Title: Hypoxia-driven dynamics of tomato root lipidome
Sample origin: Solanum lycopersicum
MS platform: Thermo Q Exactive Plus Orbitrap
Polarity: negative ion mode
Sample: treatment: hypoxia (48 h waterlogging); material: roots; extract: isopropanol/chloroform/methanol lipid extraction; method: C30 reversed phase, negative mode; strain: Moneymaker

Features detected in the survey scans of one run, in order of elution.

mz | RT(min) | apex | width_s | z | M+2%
338.8572 | 18.82 | 6.8e4 | 27 | - | -
113.0223 | 18.83 | 2.1e5 | 2 | - | -
158.9810 | 18.83 | 6.2e4 | 12 | - | -
112.9800 | 18.84 | 1.8e5 | 10 | - | -
112.9448 | 18.87 | 1.8e5 | 12 | - | -
158.9894 | 18.88 | 1.1e5 | 21 | - | -
294.9498 | 18.88 | 9.7e4 | 34 | - | -
290.8652 | 18.88 | 6.9e4 | 29 | - | -
158.9686 | 18.88 | 5.5e4 | 12 | - | -
113.0237 | 18.90 | 1.7e5 | 7 | - | -
113.0227 | 18.94 | 2.2e5 | 4 | - | -
146.9221 | 18.94 | 8.2e4 | 22 | - | -
117.9175 | 18.95 | 2.2e5 | 7 | - | -
214.9084 | 18.95 | 6.2e4 | 50 | - | -
159.0392 | 18.95 | 5.8e4 | 18 | - | -
317.0053 | 18.95 | 5.7e4 | 38 | - | -
115.9592 | 18.95 | 5.6e4 | 7 | - | -
113.9247 | 18.96 | 4.2e5 | 18 | - | -
142.9276 | 18.96 | 3.9e5 | 64 | - | -
149.9355 | 18.96 | 3.1e5 | 41 | 1 | -
213.9099 | 18.96 | 2.1e5 | 153 | - | -
100.9243 | 18.96 | 2.0e5 | 17 | - | -
130.9276 | 18.96 | 1.6e5 | 80 | - | -
210.9156 | 18.96 | 1.2e5 | 132 | - | -
115.9233 | 18.96 | 5.6e4 | 23 | - | -
128.9581 | 18.98 | 7.2e4 | 55 | - | -
100.9445 | 18.98 | 5.5e4 | 49 | - | -
115.8783 | 18.99 | 6.0e4 | 8 | - | -
159.8927 | 19.00 | 8.4e4 | 146 | - | -
127.0385 | 19.00 | 6.6e4 | 13 | - | -
112.9800 | 19.04 | 1.8e5 | 16 | - | -
113.0231 | 19.06 | 1.7e5 | 6 | - | -
112.9460 | 19.06 | 1.3e5 | 5 | - | -
860.6370 | 19.07 | 1.5e5 | 9 | 1 | 16
499.4146 | 19.09 | 7.6e4 | 7 | 1 | -
112.9803 | 19.12 | 1.8e5 | 20 | - | -
780.5958 | 19.12 | 1.6e5 | 9 | 1 | 14
712.6087 | 19.12 | 1.1e5 | 12 | 1 | 14
826.5859 | 19.12 | 1.0e5 | 8 | 1 | 23
146.9221 | 19.17 | 5.8e4 | 5 | - | -
112.9450 | 19.19 | 1.8e5 | 13 | - | -
113.9246 | 19.20 | 3.8e5 | 8 | - | -
158.9893 | 19.21 | 1.0e5 | 4 | - | -
117.9174 | 19.22 | 2.4e5 | 7 | - | -
130.9274 | 19.22 | 1.4e5 | 11 | - | -
543.4770 | 19.23 | 1.9e5 | 11 | - | -
158.9093 | 19.23 | 6.1e4 | 46 | - | -
127.0384 | 19.26 | 5.4e4 | 7 | - | -
544.4806 | 19.27 | 7.5e4 | 9 | - | -
782.5231 | 19.28 | 7.0e4 | 9 | 1 | 20
134.8930 | 19.29 | 4.0e5 | 2 | - | -
100.9243 | 19.29 | 2.0e5 | 7 | - | -
113.0236 | 19.29 | 1.2e5 | 3 | - | -
699.5879 | 19.29 | 6.3e4 | 9 | - | -
160.9171 | 19.30 | 2.2e5 | 81 | - | -
112.9799 | 19.30 | 1.9e5 | 12 | - | -
135.8933 | 19.33 | 6.2e4 | 17 | - | -
115.9148 | 19.35 | 6.1e4 | 13 | - | -
112.9804 | 19.36 | 1.9e5 | 15 | - | -
158.9669 | 19.36 | 7.8e4 | 5 | - | -
236.9295 | 19.36 | 7.5e4 | 28 | - | -
868.6066 | 19.38 | 1.7e5 | 15 | - | -
956.6637 | 19.38 | 1.3e5 | 14 | 1 | 21
127.0385 | 19.38 | 6.9e4 | 5 | - | -
102.9303 | 19.38 | 6.9e4 | 61 | - | -
158.9095 | 19.38 | 5.9e4 | 13 | - | -
115.8789 | 19.38 | 5.4e4 | 13 | - | -
113.0234 | 19.41 | 1.7e5 | 3 | - | -
768.5964 | 19.41 | 8.8e4 | 9 | 1 | -
131.9142 | 19.42 | 1.9e5 | 128 | - | -
134.9204 | 19.42 | 9.7e4 | 44 | - | -
156.9797 | 19.43 | 5.2e5 | 55 | - | -
113.9246 | 19.43 | 4.0e5 | 12 | - | -
114.9326 | 19.43 | 2.6e5 | 13 | - | -
112.9802 | 19.43 | 1.9e5 | 10 | - | -
130.9276 | 19.43 | 1.7e5 | 23 | - | -
879.6348 | 19.43 | 1.5e5 | 11 | 1 | 22
869.6099 | 19.43 | 9.6e4 | 13 | - | -
814.5862 | 19.43 | 8.1e4 | 7 | 1 | -
115.9234 | 19.43 | 6.2e4 | 33 | - | -
164.8943 | 19.43 | 5.9e4 | 23 | - | -
117.9176 | 19.44 | 2.5e5 | 18 | - | -
118.9350 | 19.45 | 9.4e4 | 132 | - | -
115.9151 | 19.45 | 6.3e4 | 12 | - | -
112.9444 | 19.48 | 1.5e5 | 8 | - | -
156.9799 | 19.50 | 5.2e5 | 12 | - | -
113.0229 | 19.50 | 2.2e5 | 8 | - | -
160.9172 | 19.50 | 1.9e5 | 13 | - | -
898.6540 | 19.50 | 1.0e5 | 8 | 1 | 19
115.9596 | 19.50 | 5.6e4 | 16 | - | -
112.9804 | 19.51 | 1.7e5 | 12 | - | -
121.0280 | 19.51 | 1.6e5 | 183 | - | -
101.9225 | 19.51 | 6.3e4 | 57 | - | -
159.0395 | 19.51 | 6.1e4 | 14 | - | -
115.9153 | 19.51 | 5.9e4 | 10 | - | -
780.5971 | 19.52 | 2.2e5 | 13 | 1 | 14
138.0182 | 19.52 | 1.4e5 | 47 | - | -
826.5871 | 19.52 | 1.3e5 | 12 | - | -
160.8915 | 19.52 | 7.9e4 | 47 | - | -
294.9502 | 19.52 | 7.3e4 | 12 | - | -
145.0494 | 19.54 | 2.2e5 | 10 | - | -
712.6096 | 19.54 | 1.8e5 | 9 | 1 | -
158.9813 | 19.54 | 6.2e4 | 12 | - | -
127.0387 | 19.54 | 5.4e4 | 13 | - | -
112.9457 | 19.55 | 1.7e5 | 7 | - | -
853.6193 | 19.56 | 7.8e4 | 10 | 1 | 26
134.8933 | 19.58 | 3.0e5 | 5 | - | -
870.6218 | 19.58 | 1.2e5 | 9 | 1 | 20
827.5899 | 19.58 | 8.4e4 | 12 | - | -
158.9679 | 19.58 | 5.6e4 | 10 | - | -
112.9804 | 19.62 | 1.6e5 | 8 | - | -
856.6071 | 19.62 | 3.8e5 | 12 | - | -
772.5862 | 19.65 | 2.1e5 | 8 | 1 | 13
112.9874 | 19.65 | 1.8e5 | 47 | - | -
810.6015 | 19.65 | 9.4e4 | 9 | - | -
116.9195 | 19.66 | 4.7e5 | 3 | - | -
857.6103 | 19.66 | 1.9e5 | 13 | 1 | 8
257.9084 | 19.66 | 7.8e4 | 41 | - | -
158.9897 | 19.67 | 1.2e5 | 27 | - | -
145.0494 | 19.69 | 2.2e5 | 17 | - | -
146.9222 | 19.69 | 9.5e4 | 26 | - | -
299.9190 | 19.69 | 6.0e4 | 25 | - | -
149.9357 | 19.70 | 3.3e5 | 18 | - | -
248.9602 | 19.71 | 3.9e5 | 20 | 1 | -
138.0183 | 19.71 | 1.3e5 | 3 | - | -
103.0386 | 19.72 | 1.2e5 | 7 | - | -
112.9801 | 19.74 | 2.0e5 | 26 | - | -
113.9248 | 19.75 | 1.6e5 | 2 | - | -
117.9349 | 19.76 | 3.2e5 | 3 | - | -
113.0220 | 19.76 | 1.3e5 | 7 | - | -
112.9458 | 19.79 | 1.9e5 | 5 | - | -
113.0229 | 19.81 | 2.1e5 | 10 | - | -
527.4468 | 19.81 | 1.8e5 | 8 | 1 | 10
113.9248 | 19.84 | 2.6e5 | 5 | - | -
228.9053 | 19.85 | 1.0e5 | 55 | - | -
127.0387 | 19.85 | 6.3e4 | 6 | - | -
872.6833 | 19.86 | 2.3e5 | 9 | 1 | 17
197.9624 | 19.86 | 1.1e5 | 43 | - | -
112.9448 | 19.87 | 1.7e5 | 4 | - | -
867.6354 | 19.87 | 1.1e5 | 11 | 1 | 26
798.6020 | 19.91 | 5.6e4 | 10 | 1 | -
176.9123 | 19.92 | 5.6e4 | 14 | - | -
134.8937 | 19.93 | 2.9e5 | 4 | - | -
117.9177 | 19.93 | 2.4e5 | 15 | - | -
115.9594 | 19.93 | 6.2e4 | 14 | - | -
159.0388 | 19.93 | 5.9e4 | 15 | - | -
115.9150 | 19.94 | 6.3e4 | 30 | - | -
113.9248 | 19.95 | 4.1e5 | 16 | - | -
222.8776 | 19.95 | 4.1e5 | 204 | - | -
142.9278 | 19.95 | 4.0e5 | 11 | - | -
118.9228 | 19.95 | 3.7e5 | 15 | - | -
902.6940 | 19.95 | 3.1e5 | 13 | 1 | 23
101.9323 | 19.95 | 2.6e5 | 27 | - | -
216.8790 | 19.95 | 2.6e5 | 28 | - | -
146.9206 | 19.95 | 1.9e5 | 25 | - | -
221.8783 | 19.95 | 1.8e5 | 29 | - | -
224.8798 | 19.95 | 1.7e5 | 29 | - | -
130.9277 | 19.95 | 1.6e5 | 27 | - | -
136.8904 | 19.95 | 1.2e5 | 21 | - | -
118.9351 | 19.95 | 9.5e4 | 26 | - | -
101.9226 | 19.95 | 7.3e4 | 18 | - | -
214.9087 | 19.95 | 6.3e4 | 24 | - | -
115.9235 | 19.95 | 6.3e4 | 27 | - | -
100.9446 | 19.95 | 5.9e4 | 14 | - | -
970.6810 | 19.95 | 5.5e4 | 10 | 1 | -
158.9811 | 19.97 | 5.8e4 | 15 | - | -
113.0232 | 19.99 | 2.3e5 | 5 | - | -
134.9205 | 19.99 | 8.8e4 | 15 | - | -
764.6023 | 20.00 | 2.9e5 | 9 | - | -
696.6149 | 20.01 | 2.2e5 | 10 | 1 | 15
127.0387 | 20.02 | 5.8e4 | 6 | - | -
112.9805 | 20.03 | 1.8e5 | 7 | - | -
103.0386 | 20.03 | 1.4e5 | 28 | - | -
112.9458 | 20.04 | 1.6e5 | 3 | - | -
765.6056 | 20.04 | 1.5e5 | 9 | - | -
162.8923 | 20.05 | 1.3e5 | 31 | - | -
158.9690 | 20.05 | 5.4e4 | 25 | - | -
336.8556 | 20.06 | 9.7e4 | 22 | - | -
294.9502 | 20.06 | 7.8e4 | 27 | - | -
333.8559 | 20.06 | 6.8e4 | 23 | - | -
317.0058 | 20.06 | 6.0e4 | 22 | - | -
158.9896 | 20.07 | 1.0e5 | 17 | - | -
303.8983 | 20.07 | 6.3e4 | 25 | - | -
330.8569 | 20.07 | 6.1e4 | 20 | - | -
212.8489 | 20.07 | 5.6e4 | 21 | - | -
335.8560 | 20.07 | 5.5e4 | 20 | - | -
199.8503 | 20.09 | 5.4e4 | 24 | - | -
134.8934 | 20.10 | 3.7e5 | 17 | - | -
200.8581 | 20.10 | 1.5e5 | 21 | - | -
334.8547 | 20.10 | 7.3e4 | 23 | - | -
258.9007 | 20.11 | 4.0e5 | 22 | - | -
102.9304 | 20.11 | 6.7e4 | 21 | - | -
213.9101 | 20.12 | 1.9e5 | 27 | 1 | -
160.9173 | 20.13 | 2.3e5 | 25 | - | -
142.9278 | 20.14 | 3.5e5 | 13 | - | -
118.9228 | 20.14 | 3.3e5 | 6 | - | -
117.9177 | 20.14 | 2.2e5 | 14 | - | -
112.9801 | 20.14 | 2.0e5 | 12 | - | -
210.9158 | 20.14 | 1.1e5 | 27 | - | -
259.9005 | 20.14 | 9.4e4 | 23 | - | -
